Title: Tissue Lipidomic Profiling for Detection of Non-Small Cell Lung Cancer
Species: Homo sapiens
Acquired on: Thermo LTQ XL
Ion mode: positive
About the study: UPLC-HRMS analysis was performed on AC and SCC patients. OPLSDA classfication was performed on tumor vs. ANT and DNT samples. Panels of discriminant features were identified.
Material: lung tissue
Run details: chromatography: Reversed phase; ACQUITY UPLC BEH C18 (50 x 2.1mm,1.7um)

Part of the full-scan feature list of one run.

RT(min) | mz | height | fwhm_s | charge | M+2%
15.13 | 1124.890 | 5.1e7 | 10 | 1 | 34
15.13 | 1150.905 | 1.1e7 | 10 | 1 | 26
15.17 | 870.748 | 6.2e7 | 12 | 1 | -
15.19 | 121.121 | 4.5e7 | 74 | - | -
15.33 | 429.370 | 5.7e6 | 50 | - | -
15.35 | 794.717 | 9.9e6 | 5 | - | -
15.39 | 846.746 | 8.8e7 | 12 | 1 | 19
15.39 | 820.731 | 2.5e7 | 11 | 1 | -
15.43 | 872.761 | 4.0e8 | 10 | 1 | -
15.43 | 898.777 | 9.3e7 | 16 | 1 | -
15.43 | 877.717 | 9.5e6 | 11 | - | -
15.45 | 601.514 | 1.7e7 | 24 | - | -
15.45 | 922.777 | 1.1e7 | 18 | 1 | -
15.51 | 1076.927 | 1.2e7 | 9 | 1 | -
15.51 | 602.518 | 7.7e6 | 26 | - | -
15.55 | 860.763 | 1.3e7 | 9 | 1 | -
15.55 | 834.747 | 6.9e6 | 9 | - | -
15.57 | 886.778 | 8.6e6 | 7 | 1 | -
15.61 | 369.348 | 3.6e7 | 6 | 1 | -
15.61 | 924.792 | 2.0e7 | 13 | 1 | -
15.61 | 666.612 | 1.2e7 | 5 | - | -
15.67 | 822.744 | 2.6e7 | 11 | 1 | 17
15.70 | 874.775 | 6.7e8 | 11 | 1 | 20
15.70 | 848.760 | 1.7e8 | 12 | 1 | 22
15.70 | 879.730 | 1.8e7 | 11 | 1 | 13
15.70 | 575.497 | 9.2e6 | 12 | - | -
15.72 | 900.791 | 1.5e8 | 15 | 1 | -
15.72 | 100.087 | 5.7e6 | 11 | - | -
15.84 | 862.777 | 1.4e7 | 10 | 1 | -
15.84 | 888.792 | 1.3e7 | 10 | 1 | -
15.84 | 1076.926 | 8.3e6 | 10 | - | -
15.84 | 952.822 | 5.8e6 | 12 | 1 | -
15.90 | 926.807 | 2.9e7 | 12 | 1 | -
15.96 | 603.528 | 1.2e7 | 10 | 1 | -
15.98 | 876.791 | 4.3e8 | 11 | 1 | 19
15.98 | 902.807 | 1.7e8 | 12 | 1 | 25
15.98 | 577.513 | 1.4e7 | 12 | 1 | -
15.98 | 100.311 | 7.5e6 | 10 | - | -
15.98 | 907.762 | 6.5e6 | 12 | - | -
16.00 | 850.776 | 1.2e8 | 11 | 1 | 18
16.00 | 881.747 | 1.2e7 | 14 | 1 | -
16.00 | 824.761 | 1.2e7 | 11 | 1 | -
16.02 | 855.733 | 5.9e6 | 20 | - | -
16.04 | 928.821 | 1.3e7 | 22 | 1 | -
16.06 | 1060.931 | 1.4e7 | 10 | 1 | 32
16.10 | 121.121 | 5.3e7 | 56 | - | -
16.12 | 890.809 | 7.7e6 | 14 | 1 | -
16.26 | 904.825 | 8.4e7 | 10 | 1 | 20
16.26 | 879.812 | 3.6e7 | 7 | 1 | -
16.26 | 930.839 | 1.3e7 | 11 | 1 | -
16.28 | 853.798 | 7.1e6 | 8 | - | -
16.46 | 103.111 | 1.7e7 | 50 | - | -
16.52 | 906.841 | 1.2e7 | 9 | 1 | -
16.52 | 932.857 | 6.7e6 | 8 | 1 | -
17.19 | 121.122 | 7.2e7 | 68 | - | -
17.70 | 103.112 | 2.2e7 | 68 | - | -
